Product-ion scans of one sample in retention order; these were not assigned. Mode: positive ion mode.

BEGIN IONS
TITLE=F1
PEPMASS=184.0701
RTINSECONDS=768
102.1218 100
103.1254 51
116.9694 28
126.9619 25
155.8959 23
END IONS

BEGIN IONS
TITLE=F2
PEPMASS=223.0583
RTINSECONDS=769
190.9700 100
96.9332 87
162.9679 87
96.9395 74
136.0792 74
96.9270 45
96.9457 32
END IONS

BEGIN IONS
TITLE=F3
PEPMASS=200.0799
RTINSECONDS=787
102.1154 100
102.1090 86
97.9425 79
97.9362 69
97.9488 45
102.1218 45
155.8959 41
102.1025 28
125.1508 28
END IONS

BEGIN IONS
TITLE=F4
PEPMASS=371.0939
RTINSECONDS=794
102.1346 100
109.1043 59
167.0551 56
284.9883 55
266.0372 48
207.0121 40
196.0765 36
267.0118 34
312.8599 33
147.0643 23
299.6898 23
END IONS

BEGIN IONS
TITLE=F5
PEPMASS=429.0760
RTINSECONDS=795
159.1155 100
411.6772 73
149.1356 61
147.1182 60
411.6514 56
158.1077 49
411.3422 46
411.7545 45
125.1295 44
157.1033 44
136.1162 41
393.3430 41
109.0977 37
107.0970 35
111.0901 35
135.1178 35
189.1227 32
END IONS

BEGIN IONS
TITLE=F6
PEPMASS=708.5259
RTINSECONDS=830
411.6772 100
411.6514 82
649.9650 68
276.2540 54
211.0798 51
276.2434 50
276.2645 49
411.7545 46
649.8678 43
211.0890 41
649.8354 39
649.9326 39
528.4786 38
276.2329 31
133.0880 30
276.2751 29
277.2577 29
594.3296 29
99.0771 29
528.4640 29
211.0706 28
133.0807 27
511.4629 27
282.0688 26
375.2911 26
528.4932 26
375.2788 25
594.3141 25
269.2269 24
277.2683 24
706.5523 24
133.0953 23
252.1964 23
468.3601 23
495.3332 23
706.5692 23
END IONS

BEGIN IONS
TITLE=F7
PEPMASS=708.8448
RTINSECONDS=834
119.0806 100
119.0875 81
411.6772 71
411.6514 67
119.0737 61
411.7545 57
649.8354 50
120.0807 49
649.9650 46
269.2477 42
257.2440 40
257.2542 37
155.0961 35
649.8678 35
97.0833 35
120.0876 35
269.2373 35
119.0945 34
622.5411 33
259.1626 29
120.0737 28
269.2581 28
339.9792 28
706.4510 28
155.1040 27
367.3366 27
97.0771 27
111.0968 27
159.0755 27
321.2620 26
339.9675 25
411.7287 25
136.0940 24
393.2800 24
478.4612 24
622.5569 24
END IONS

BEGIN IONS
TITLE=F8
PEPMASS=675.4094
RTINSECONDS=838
119.0875 100
411.6514 59
411.6772 59
649.8354 56
411.7545 54
651.0502 26
132.1007 24
671.4637 24
649.9650 23
234.2133 21
102.1218 19
133.0660 19
325.3043 19
141.1258 17
109.0646 16
121.0290 16
97.0833 15
337.2096 15
673.4400 15
358.0718 14
END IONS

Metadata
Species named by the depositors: Fungi
Mass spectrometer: micrOTOF
Preparation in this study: Crude extracts of fungal pure cultures analysed by UPLC-HR-ESI-MS/MS on a micrOTOF instrument.
Method: UPLC-HR-ESI-MS/MS micrOTOF
Material: crude extract of pure culture
Setting: root endosphere of plants, Europe
Dataset: Metabolomics-based chemotaxonomy of root endophytic fungi - UPLC-HR-ESI-MS/MS dataset
MassIVE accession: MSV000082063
